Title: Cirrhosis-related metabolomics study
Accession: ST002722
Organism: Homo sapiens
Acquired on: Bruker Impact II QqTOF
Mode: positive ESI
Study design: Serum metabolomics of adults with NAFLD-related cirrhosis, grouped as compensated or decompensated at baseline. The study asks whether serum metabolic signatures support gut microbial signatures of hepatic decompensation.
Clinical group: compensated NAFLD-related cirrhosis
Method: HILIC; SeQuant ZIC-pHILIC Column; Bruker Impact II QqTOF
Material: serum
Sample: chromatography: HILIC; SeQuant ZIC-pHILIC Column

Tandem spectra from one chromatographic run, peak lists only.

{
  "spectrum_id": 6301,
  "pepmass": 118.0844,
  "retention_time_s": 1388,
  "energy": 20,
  "ions": [[118.085, 100]]
}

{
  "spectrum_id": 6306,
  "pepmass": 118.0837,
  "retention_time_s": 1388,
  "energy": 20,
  "ions": [[118.086, 100]]
}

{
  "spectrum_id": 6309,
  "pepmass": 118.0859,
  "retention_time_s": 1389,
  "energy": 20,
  "ions": [[118.086, 100]]
}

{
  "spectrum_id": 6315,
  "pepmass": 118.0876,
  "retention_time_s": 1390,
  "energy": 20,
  "ions": [[118.085, 100]]
}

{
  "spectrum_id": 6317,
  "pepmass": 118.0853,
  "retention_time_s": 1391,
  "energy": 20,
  "ions": [[118.086, 100]]
}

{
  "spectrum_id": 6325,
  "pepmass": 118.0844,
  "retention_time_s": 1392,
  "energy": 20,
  "ions": [[118.086, 100]]
}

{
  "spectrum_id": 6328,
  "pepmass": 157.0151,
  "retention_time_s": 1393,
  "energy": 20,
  "ions": [[98.975, 100]]
}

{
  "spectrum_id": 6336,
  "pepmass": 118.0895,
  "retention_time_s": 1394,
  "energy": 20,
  "ions": [[118.086, 100]]
}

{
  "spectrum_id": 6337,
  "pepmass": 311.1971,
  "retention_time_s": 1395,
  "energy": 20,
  "ions": [[311.199, 100]]
}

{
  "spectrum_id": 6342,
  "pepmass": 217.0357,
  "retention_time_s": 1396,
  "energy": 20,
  "ions": [[98.975, 100], [116.985, 48]]
}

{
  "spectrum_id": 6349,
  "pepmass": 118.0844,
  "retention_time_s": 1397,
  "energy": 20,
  "ions": [[118.086, 100]]
}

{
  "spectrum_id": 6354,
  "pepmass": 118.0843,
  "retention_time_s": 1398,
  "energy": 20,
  "ions": [[118.086, 100]]
}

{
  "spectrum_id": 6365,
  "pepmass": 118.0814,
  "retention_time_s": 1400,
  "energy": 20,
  "ions": [[118.086, 100]]
}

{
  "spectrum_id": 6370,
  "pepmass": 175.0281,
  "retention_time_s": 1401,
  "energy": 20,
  "ions": [[118.086, 100]]
}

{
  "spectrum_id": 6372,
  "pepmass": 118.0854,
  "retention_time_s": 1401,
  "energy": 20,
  "ions": [[118.086, 100]]
}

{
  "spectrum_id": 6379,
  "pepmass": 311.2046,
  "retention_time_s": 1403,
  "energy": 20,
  "ions": [[311.200, 100]]
}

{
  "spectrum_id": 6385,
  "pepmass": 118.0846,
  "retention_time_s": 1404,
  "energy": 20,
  "ions": [[118.086, 100]]
}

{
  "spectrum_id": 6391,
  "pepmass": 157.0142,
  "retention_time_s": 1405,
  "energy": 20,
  "ions": [[98.976, 100]]
}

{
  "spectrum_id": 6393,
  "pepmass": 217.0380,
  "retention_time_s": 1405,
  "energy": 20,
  "ions": [[98.975, 100], [116.986, 26]]
}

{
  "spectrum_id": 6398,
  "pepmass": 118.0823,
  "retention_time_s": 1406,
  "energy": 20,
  "ions": [[118.085, 100]]
}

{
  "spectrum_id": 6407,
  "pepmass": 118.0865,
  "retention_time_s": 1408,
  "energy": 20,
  "ions": [[118.086, 100]]
}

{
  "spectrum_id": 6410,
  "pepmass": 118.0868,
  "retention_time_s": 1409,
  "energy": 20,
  "ions": [[118.085, 100]]
}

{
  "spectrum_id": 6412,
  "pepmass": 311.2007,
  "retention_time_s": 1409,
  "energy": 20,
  "ions": [[311.199, 100]]
}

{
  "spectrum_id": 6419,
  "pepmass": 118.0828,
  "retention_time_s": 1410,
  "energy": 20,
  "ions": [[118.086, 100]]
}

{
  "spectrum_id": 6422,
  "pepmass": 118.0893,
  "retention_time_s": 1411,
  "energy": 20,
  "ions": [[118.086, 100]]
}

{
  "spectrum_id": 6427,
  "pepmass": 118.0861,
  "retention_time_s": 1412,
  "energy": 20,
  "ions": [[118.086, 100]]
}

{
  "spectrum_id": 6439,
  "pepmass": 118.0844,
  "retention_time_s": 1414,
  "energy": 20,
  "ions": [[118.086, 100]]
}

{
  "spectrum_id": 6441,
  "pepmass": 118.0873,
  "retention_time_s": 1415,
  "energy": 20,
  "ions": [[118.085, 100]]
}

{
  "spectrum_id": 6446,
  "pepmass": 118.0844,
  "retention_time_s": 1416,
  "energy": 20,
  "ions": [[118.086, 100]]
}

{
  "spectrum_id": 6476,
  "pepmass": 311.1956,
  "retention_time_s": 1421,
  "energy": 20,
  "ions": [[311.199, 100]]
}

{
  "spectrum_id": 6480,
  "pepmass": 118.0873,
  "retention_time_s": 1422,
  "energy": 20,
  "ions": [[118.085, 100]]
}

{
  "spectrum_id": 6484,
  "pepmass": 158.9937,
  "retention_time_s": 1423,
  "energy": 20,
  "ions": [[98.976, 100]]
}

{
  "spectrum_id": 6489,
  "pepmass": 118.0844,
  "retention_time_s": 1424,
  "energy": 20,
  "ions": [[118.085, 100]]
}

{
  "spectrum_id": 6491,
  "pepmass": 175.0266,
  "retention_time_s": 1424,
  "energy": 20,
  "ions": [[98.975, 100]]
}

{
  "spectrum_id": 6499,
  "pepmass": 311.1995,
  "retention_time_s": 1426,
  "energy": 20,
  "ions": [[311.202, 100]]
}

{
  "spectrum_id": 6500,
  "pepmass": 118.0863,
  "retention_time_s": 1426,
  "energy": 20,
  "ions": [[118.085, 100]]
}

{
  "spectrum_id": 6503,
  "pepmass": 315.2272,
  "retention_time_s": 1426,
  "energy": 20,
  "ions": [[315.231, 100]]
}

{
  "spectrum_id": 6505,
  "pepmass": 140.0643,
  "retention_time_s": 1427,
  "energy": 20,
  "ions": [[83.021, 100]]
}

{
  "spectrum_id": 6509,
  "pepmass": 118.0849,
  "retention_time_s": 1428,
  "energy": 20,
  "ions": [[118.086, 100]]
}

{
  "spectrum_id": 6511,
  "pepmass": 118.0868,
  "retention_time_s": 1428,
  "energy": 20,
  "ions": [[118.086, 100]]
}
